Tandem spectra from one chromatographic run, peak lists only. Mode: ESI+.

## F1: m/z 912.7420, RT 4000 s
mz 488.2274 intens 999
mz 502.5956 intens 453
mz 506.3702 intens 533
mz 624.2986 intens 518
mz 630.4376 intens 614
mz 717.9069 intens 705
mz 806.7708 intens 675
mz 854.7081 intens 412
mz 855.9183 intens 436
mz 894.7047 intens 512

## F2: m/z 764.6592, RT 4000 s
mz 95.0845 intens 367
mz 109.1000 intens 383
mz 127.1103 intens 454
mz 184.0710 intens 999
mz 464.3757 intens 705
mz 465.3813 intens 832
mz 466.3917 intens 739
mz 467.3945 intens 665
mz 602.5150 intens 329
mz 603.5186 intens 866

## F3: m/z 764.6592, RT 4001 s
mz 344.1558 intens 332
mz 345.2163 intens 314
mz 499.2301 intens 439
mz 549.4819 intens 290
mz 619.6047 intens 705
mz 638.1249 intens 272
mz 640.7047 intens 534
mz 641.7299 intens 999
mz 729.2181 intens 296
mz 746.7428 intens 290

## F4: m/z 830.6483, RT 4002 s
mz 124.9984 intens 26
mz 184.0709 intens 999
mz 185.0746 intens 185
mz 186.0751 intens 61
mz 689.6340 intens 114

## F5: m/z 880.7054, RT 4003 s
mz 184.0007 intens 999
mz 185.0107 intens 48
mz 186.0551 intens 25
mz 592.5959 intens 50
mz 697.7850 intens 30
mz 739.8185 intens 150
mz 821.6771 intens 78
mz 862.9006 intens 45
mz 863.8654 intens 24

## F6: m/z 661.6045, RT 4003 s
mz 95.0846 intens 633
mz 97.1002 intens 403
mz 109.1000 intens 453
mz 111.1156 intens 186
mz 123.1155 intens 260
mz 135.1151 intens 116
mz 137.1308 intens 116
mz 239.2337 intens 121
mz 349.3425 intens 198
mz 661.6039 intens 999

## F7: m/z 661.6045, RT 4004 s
mz 239.2478 intens 179
mz 247.2529 intens 72
mz 265.1888 intens 192
mz 321.2764 intens 209
mz 331.3438 intens 160
mz 349.3239 intens 999
mz 377.4077 intens 136
mz 405.3687 intens 379
mz 587.6628 intens 157
mz 643.6608 intens 163

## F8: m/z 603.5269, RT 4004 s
mz 93.0689 intens 278
mz 95.0845 intens 999
mz 97.1001 intens 508
mz 107.0844 intens 247
mz 109.1000 intens 646
mz 111.1156 intens 222
mz 121.0998 intens 649
mz 123.1155 intens 221
mz 135.1152 intens 583
mz 149.1306 intens 244

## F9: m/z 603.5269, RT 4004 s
mz 247.2598 intens 184
mz 248.2850 intens 92
mz 265.1625 intens 999
mz 266.2148 intens 600
mz 267.2052 intens 76
mz 321.2473 intens 230
mz 322.3028 intens 124
mz 530.5490 intens 166
mz 531.5884 intens 85
mz 548.5981 intens 73

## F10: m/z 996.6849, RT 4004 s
mz 100.1110 intens 103
mz 124.9979 intens 49
mz 142.1849 intens 46
mz 184.0707 intens 999
mz 309.2748 intens 45
mz 388.0366 intens 54
mz 406.0714 intens 50
mz 485.6678 intens 45
mz 745.4947 intens 66
mz 954.3223 intens 51

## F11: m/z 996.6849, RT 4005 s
mz 331.3916 intens 416
mz 591.4147 intens 432
mz 687.4954 intens 421
mz 714.5840 intens 492
mz 745.6625 intens 710
mz 780.9598 intens 491
mz 823.7990 intens 443
mz 834.6329 intens 466
mz 884.4535 intens 999
mz 978.1453 intens 979

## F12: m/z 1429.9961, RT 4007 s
mz 410.6714 intens 185
mz 923.4319 intens 381
mz 1010.4680 intens 430
mz 1011.4075 intens 659
mz 1028.3024 intens 999
mz 1188.3774 intens 331
mz 1374.7863 intens 661
mz 1420.0928 intens 523

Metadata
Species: Homo sapiens
Acquired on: LTQ Orbitrap Velos
Preparation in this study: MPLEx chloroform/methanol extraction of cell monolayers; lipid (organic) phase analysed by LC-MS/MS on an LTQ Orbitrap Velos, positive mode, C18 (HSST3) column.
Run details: material: cultured lung cells, lipid extract; treatment: pandemic H1N1 influenza virus (Cal04); time: 24 h; method: lipidomics LC-MS/MS, positive mode, C18 column, LTQ Orbitrap Velos; extract: MPLEx chloroform/methanol, organic phase (lipids); strain: Calu-3
Title: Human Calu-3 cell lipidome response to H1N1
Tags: omics, lipidomics, H7N9
